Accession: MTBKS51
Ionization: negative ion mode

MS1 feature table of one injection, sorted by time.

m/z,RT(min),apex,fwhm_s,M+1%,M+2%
447.049,4.62,2.1e1,4,-,-
178.986,4.63,6.1e0,4,-,-
694.155,4.63,5.1e0,4,-,-
162.981,4.63,9.1e0,6,-,-
728.020,4.63,9.1e0,5,-,-
1007.352,4.63,7.1e0,3,-,-
703.057,4.63,5.1e0,5,-,-
611.187,4.65,3.4e1,4,-,-
102.947,4.65,2.2e1,9,-,-
747.246,4.65,8.1e0,3,-,-
229.007,4.66,7.1e0,7,-,-
427.189,4.68,2.7e1,3,-,-
134.985,4.68,1.5e1,3,-,-
145.930,4.68,4.9e0,4,-,-
183.008,4.68,1.3e1,4,-,-
576.107,4.70,4.1e0,4,-,-
420.134,4.71,4.1e0,3,-,-
718.268,4.72,2.9e1,5,-,-
159.894,4.72,4.1e0,4,-,-
103.919,4.73,1.1e1,13,-,-
369.019,4.74,3.3e1,4,-,-
771.213,4.74,3.0e1,4,-,-
183.013,4.74,1.6e1,7,-,-
780.269,4.74,6.1e0,5,-,-
548.177,4.74,2.3e1,4,-,-
101.022,4.74,1.3e1,3,-,-
436.029,4.74,1.1e1,5,-,-
405.170,4.74,8.1e0,4,-,-
113.023,4.75,1.1e1,7,-,-
793.269,4.75,7.1e0,6,-,-
555.211,4.77,2.3e1,7,-,-
602.252,4.77,4.1e0,4,-,-
371.105,4.79,2.5e1,4,-,-
855.298,4.79,1.8e1,2,-,-
102.944,4.79,1.7e1,5,-,-
632.061,4.79,2.6e1,3,-,-
117.924,4.79,9.1e0,5,-,-
122.893,4.79,4.1e0,5,-,-
539.332,4.80,1.6e1,4,-,-
465.139,4.80,6.1e0,4,-,-
115.914,4.80,6.1e0,5,-,-
779.243,4.80,5.1e0,6,-,-
965.303,4.80,4.1e0,4,-,-
100.932,4.81,7.1e0,7,-,-
665.643,4.82,1.1e1,4,-,-
702.209,4.82,6.1e0,4,-,-
102.948,4.85,2.4e1,5,-,-
161.044,4.85,1.0e1,5,-,-
981.307,4.85,2.5e1,3,-,-
351.005,4.88,2.8e1,5,-,-
1808.212,4.89,1.7e1,4,-,-
355.062,4.90,3.9e1,3,-,-
115.916,4.90,1.7e1,4,-,-
1079.133,4.90,1.7e1,3,-,-
357.039,4.90,8.8e0,4,-,-
1126.048,4.90,3.8e1,3,68,-
1043.182,4.90,3.7e1,4,-,-
1058.174,4.90,3.1e1,3,-,-
747.187,4.90,3.0e1,3,-,-
423.006,4.90,2.5e1,4,-,-
135.043,4.90,2.2e1,4,-,-
153.054,4.90,1.9e1,8,-,-
428.971,4.90,1.5e1,4,-,-
620.159,4.90,8.1e0,3,-,-
1114.084,4.90,7.2e0,4,-,-
342.101,4.91,3.8e1,4,-,-
740.048,4.91,3.5e1,4,-,-
716.046,4.91,2.8e1,4,-,-
433.113,4.91,2.5e1,3,-,-
585.107,4.91,2.4e1,4,-,-
479.985,4.91,2.3e1,3,-,-
727.117,4.91,2.2e1,4,-,-
694.126,4.91,1.2e1,4,-,-
830.017,4.91,9.4e0,4,-,-
203.069,4.92,2.8e1,5,-,-
1089.128,4.92,1.2e1,3,-,-
147.007,4.92,1.1e1,4,-,-
1409.157,4.92,1.1e1,3,-,-
191.070,4.92,1.0e1,6,-,-
437.990,4.93,2.1e1,4,-,-
767.034,4.93,1.5e1,3,-,-
1093.071,4.93,1.1e1,4,-,-
351.151,4.94,4.0e1,2,-,-
307.162,4.94,2.2e1,5,-,-
824.285,4.95,2.2e1,2,-,-
811.262,4.95,1.6e1,4,-,-
777.057,4.96,2.1e1,3,-,-
463.117,4.96,8.5e0,4,-,-
400.991,4.96,6.1e0,5,-,-
524.981,4.96,1.8e1,5,-,-
687.078,4.96,1.4e1,6,-,-
1041.158,4.97,2.5e1,3,-,-
1072.132,4.97,2.2e1,4,-,-
803.991,4.97,1.9e1,4,-,-
150.028,4.97,1.0e1,3,-,-
116.005,4.98,2.0e1,5,-,-
1126.059,4.99,3.9e1,5,-,-
739.071,4.99,2.1e1,4,-,-
1074.124,4.99,2.0e1,3,-,-
1128.061,4.99,1.9e1,4,-,-
1056.146,4.99,8.1e0,4,-,-
348.989,5.00,2.0e1,6,-,-
203.073,5.00,1.8e1,5,-,-
740.052,5.00,1.7e1,3,-,-
135.014,5.00,1.6e1,6,-,-
121.031,5.00,1.1e1,4,-,-
579.127,5.01,1.8e1,5,-,-
764.021,5.01,1.6e1,4,-,-
585.105,5.01,1.1e1,4,-,-
725.129,5.01,1.1e1,5,-,-
395.974,5.01,9.7e0,3,-,-
143.952,5.01,3.4e1,4,-,-
231.924,5.01,2.1e1,4,-,-
681.149,5.01,1.4e1,4,-,-
696.127,5.01,1.1e1,4,-,-
103.918,5.02,1.2e1,4,-,-
415.193,5.04,1.4e1,4,-,-
565.053,5.04,9.1e0,5,-,-
617.036,5.06,8.5e0,4,-,-
203.068,5.06,5.1e0,3,-,-
115.921,5.07,1.4e1,6,-,-
118.989,5.07,8.9e0,10,-,-
506.129,5.07,7.1e0,3,-,-
846.214,5.07,7.1e0,4,-,-
134.009,5.07,6.1e0,7,-,-
433.114,5.07,5.1e0,4,-,-
358.126,5.07,2.1e1,5,-,-
102.945,5.07,1.4e1,5,-,-
173.868,5.07,1.1e1,6,-,-
306.078,5.07,9.1e0,6,-,-
145.922,5.07,7.2e0,5,-,-
846.963,5.07,5.1e0,4,-,-
559.062,5.09,5.1e0,2,-,-
149.026,5.10,8.5e0,6,-,-
695.125,5.11,1.5e1,4,-,-
161.042,5.11,4.1e0,3,-,-
119.048,5.12,3.7e1,4,-,-
409.180,5.12,3.7e1,4,-,-
445.111,5.12,2.1e1,4,-,-
680.133,5.12,1.4e1,4,-,-
163.038,5.12,1.4e1,4,-,-
603.252,5.12,5.1e0,5,-,-
367.172,5.13,2.8e1,3,-,-
115.002,5.14,1.0e1,11,-,-
824.305,5.14,1.0e1,3,-,-
153.083,5.14,7.6e0,4,-,-
730.040,5.15,3.7e1,4,-,-
257.126,5.15,3.6e1,3,-,-
206.968,5.16,1.9e1,9,-,-
102.944,5.16,1.5e1,3,-,-
501.160,5.16,8.1e0,5,-,-
557.180,5.16,8.1e0,3,-,-
112.981,5.16,7.1e0,7,-,-
100.923,5.16,4.1e0,6,-,-
351.149,5.18,8.6e0,4,-,-
452.072,5.18,5.6e0,6,-,-
101.023,5.18,7.1e0,8,-,-
434.053,5.19,1.7e1,5,-,-
162.979,5.19,1.3e1,8,-,-
174.876,5.20,6.1e0,4,-,-
468.018,5.21,1.1e1,4,-,-
341.097,5.21,8.7e0,5,-,-
190.918,5.21,7.1e0,5,-,-
173.865,5.21,6.7e0,4,-,-
696.116,5.21,6.1e0,3,-,-
183.014,5.22,1.8e1,6,-,-
436.021,5.22,6.1e0,4,-,-
757.225,5.22,6.1e0,4,-,-
101.944,5.22,5.8e0,4,-,-
352.859,5.22,3.0e0,6,-,-
103.917,5.23,9.1e0,5,-,-
731.042,5.23,2.5e1,9,-,-
102.948,5.23,2.1e1,6,-,-
292.973,5.25,7.9e0,3,-,-
777.231,5.25,7.1e0,5,-,-
763.262,5.26,2.1e1,3,-,-
738.070,5.27,7.6e0,3,-,-
514.998,5.28,3.2e1,3,-,-
502.151,5.28,1.5e1,6,-,-
183.011,5.28,1.4e1,10,-,-
119.051,5.28,5.1e0,4,-,-
978.085,5.29,3.2e1,4,-,-
559.011,5.29,2.0e1,3,-,-
557.008,5.29,1.7e1,5,-,-
533.002,5.29,3.3e1,5,-,-
152.895,5.29,1.9e1,5,-,-
662.126,5.29,5.1e0,4,-,-
532.066,5.30,3.7e1,2,-,-
419.134,5.31,3.8e1,5,26,-
723.137,5.31,9.1e0,5,-,-
781.269,5.32,3.1e1,5,-,-
548.056,5.32,1.4e1,3,-,-
746.303,5.33,1.6e1,5,-,-
876.231,5.33,9.3e0,4,-,-
125.871,5.33,7.1e0,8,-,-
823.314,5.34,2.5e1,4,-,-
102.944,5.34,1.7e1,5,-,-
558.204,5.34,1.3e1,7,-,-
134.864,5.34,4.1e0,4,-,-
102.950,5.35,1.8e1,5,-,-
